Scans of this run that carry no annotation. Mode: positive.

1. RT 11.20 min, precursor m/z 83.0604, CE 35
42.034 999

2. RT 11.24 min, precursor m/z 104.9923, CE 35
44.049 118
64.016 999
66.001 68
88.075 83

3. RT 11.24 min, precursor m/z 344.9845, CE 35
104.992 999
131.979 48
142.131 41
262.981 323

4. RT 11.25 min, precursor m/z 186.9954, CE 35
57.070 52
104.992 999

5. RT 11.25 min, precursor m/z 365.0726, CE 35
56.016 49
61.966 47
65.033 49
75.954 50
104.992 174
167.931 54
280.280 49
283.070 999
349.059 53

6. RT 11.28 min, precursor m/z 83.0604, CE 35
42.034 999

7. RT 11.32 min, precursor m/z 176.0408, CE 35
47.014 130
48.055 130
48.058 160
59.994 141
62.982 281
86.993 557
118.086 352
134.019 999
176.041 237

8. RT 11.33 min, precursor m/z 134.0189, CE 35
40.933 323
44.049 999
46.957 297
53.032 285
56.027 294
70.981 349
84.051 371
92.059 759
129.984 326

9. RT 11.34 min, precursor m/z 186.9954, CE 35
41.038 35
57.070 49
104.992 999
130.159 41

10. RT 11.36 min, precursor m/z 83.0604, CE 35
42.034 999

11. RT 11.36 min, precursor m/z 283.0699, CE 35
57.036 159
72.089 129
72.091 139
104.992 146
118.971 173
162.155 147
183.848 136
198.821 145
283.070 999

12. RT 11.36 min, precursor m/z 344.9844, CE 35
59.060 57
104.992 999
105.076 49
152.012 51
156.981 70
164.930 59
244.041 51
262.981 300

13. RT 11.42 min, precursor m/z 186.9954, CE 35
41.038 38
57.070 88
74.096 30
104.992 999
130.159 43

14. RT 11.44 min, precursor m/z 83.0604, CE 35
42.034 999

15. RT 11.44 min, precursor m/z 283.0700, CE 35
89.059 260
148.108 252
194.146 209
200.943 209
201.773 253
261.959 282
270.165 238
283.070 999

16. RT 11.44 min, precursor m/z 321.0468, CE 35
80.948 44
86.961 32
104.992 58
152.086 31
239.044 999

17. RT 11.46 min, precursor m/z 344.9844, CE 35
58.965 56
59.060 81
104.992 999
128.954 173
161.044 67
248.144 64
250.056 70
262.982 351

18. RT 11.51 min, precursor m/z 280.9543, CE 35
99.038 370
104.992 999
109.046 369
122.106 375
135.919 359
159.947 453
188.048 387
276.296 377

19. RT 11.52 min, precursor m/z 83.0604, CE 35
42.034 999

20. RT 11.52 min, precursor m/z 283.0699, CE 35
50.441 249
60.683 267
104.292 245
149.584 280
149.594 366
149.603 357
149.612 611
149.621 456
149.630 414
160.664 255
164.930 523
236.982 270
283.069 999

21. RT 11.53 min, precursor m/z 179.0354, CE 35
45.033 41
62.929 670
73.028 76
79.955 551
91.054 40
92.057 38
97.966 69
103.955 138
120.982 164
121.966 239
138.992 999
148.988 139
162.008 54
179.035 224

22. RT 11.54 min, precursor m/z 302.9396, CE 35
62.982 453
89.066 257
104.992 504
109.064 223
124.979 232
125.847 257
228.927 236
261.088 999
262.091 296
302.938 296

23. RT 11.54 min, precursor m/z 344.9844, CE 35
59.060 91
104.992 999
147.125 61
262.981 275
315.295 65
322.824 74

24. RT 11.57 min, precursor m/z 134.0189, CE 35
45.922 816
51.966 762
74.035 814
106.065 999

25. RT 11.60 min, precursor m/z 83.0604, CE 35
42.034 999

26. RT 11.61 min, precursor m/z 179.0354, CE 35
61.900 45
62.929 564
73.028 169
79.955 535
86.023 41
97.966 72
103.955 182
120.982 192
121.966 178
138.992 999
148.988 139
161.021 41
162.009 56
179.035 147

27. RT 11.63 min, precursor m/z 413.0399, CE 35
56.048 115
59.060 287
60.012 106
197.868 126
209.079 148
413.040 999

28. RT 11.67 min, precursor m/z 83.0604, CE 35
42.034 999

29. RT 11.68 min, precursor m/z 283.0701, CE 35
56.963 323
61.037 332
120.003 744
162.974 387
164.930 671
181.154 368
224.925 357
283.069 999

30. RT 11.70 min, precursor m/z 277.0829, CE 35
50.982 549
65.936 618
67.969 596
147.112 999
164.212 776
169.095 799
204.257 610
240.819 566
277.083 910

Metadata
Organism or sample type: Homo sapiens
MS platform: Thermo Orbitrap Fusion Lumos Tribrid
Method: HILIC positive mode
Health: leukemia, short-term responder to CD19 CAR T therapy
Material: CAR-T cells
Treatment: untreated control
Sample: outcome: Short term responders
Title: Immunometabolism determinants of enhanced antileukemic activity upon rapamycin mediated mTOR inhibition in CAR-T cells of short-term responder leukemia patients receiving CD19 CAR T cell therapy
